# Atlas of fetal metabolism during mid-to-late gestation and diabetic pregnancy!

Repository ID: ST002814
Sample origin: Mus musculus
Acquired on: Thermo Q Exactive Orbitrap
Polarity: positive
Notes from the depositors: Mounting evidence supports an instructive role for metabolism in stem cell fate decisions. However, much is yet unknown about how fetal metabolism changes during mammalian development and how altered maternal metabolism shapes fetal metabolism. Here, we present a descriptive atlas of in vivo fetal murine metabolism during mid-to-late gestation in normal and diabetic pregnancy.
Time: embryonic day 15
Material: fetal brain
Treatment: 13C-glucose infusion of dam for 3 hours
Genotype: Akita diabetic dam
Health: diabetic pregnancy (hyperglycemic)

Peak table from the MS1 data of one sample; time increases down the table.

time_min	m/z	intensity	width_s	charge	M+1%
18.67	136.9458	8.0e3	41	-	-
18.73	282.8386	1.6e5	30	-	-
18.73	122.9454	1.5e5	38	-	-
18.73	344.8387	8.3e4	30	-	-
18.73	444.7947	4.9e4	30	-	-
18.73	160.8459	3.8e4	34	-	-
18.73	284.8367	3.6e4	30	-	-
18.73	160.9222	3.2e4	13	-	-
18.73	506.7949	2.9e4	30	-	-
18.73	406.8390	2.8e4	27	-	-
18.73	94.9392	2.7e4	17	-	-
18.73	346.8367	2.3e4	27	-	-
18.73	544.7508	2.2e4	31	-	-
18.73	706.7064	2.1e4	31	-	-
18.73	238.8903	1.7e4	30	-	-
18.73	446.7923	1.4e4	31	-	-
18.73	249.9444	1.4e4	86	-	-
18.73	94.9182	1.4e4	31	-	-
18.73	124.9435	1.1e4	38	-	-
18.73	250.0942	1.1e4	58	-	-
18.73	708.7046	1.0e4	38	-	-
18.73	695.6833	9.7e3	17	-	-
18.73	582.7060	9.4e3	48	-	-
18.73	508.7936	8.6e3	17	-	-
18.79	606.7508	5.3e4	31	-	-
18.79	382.7946	4.2e4	30	-	-
18.79	338.8050	3.6e4	27	-	-
18.79	94.9060	3.6e4	20	-	-
18.79	644.7067	3.5e4	38	-	-
18.79	744.6622	2.7e4	41	-	-
18.79	160.9077	2.2e4	20	-	-
18.79	608.7491	1.9e4	27	-	-
18.79	273.0726	1.8e4	38	-	-
18.79	806.6624	1.7e4	31	-	-
18.79	746.6611	1.5e4	31	-	-
18.79	384.7925	1.4e4	27	-	-
18.79	482.7508	1.2e4	31	-	-
18.79	734.6700	1.2e4	34	-	-
18.79	928.6000	1.2e4	13	-	-
18.79	420.7505	1.2e4	38	-	-
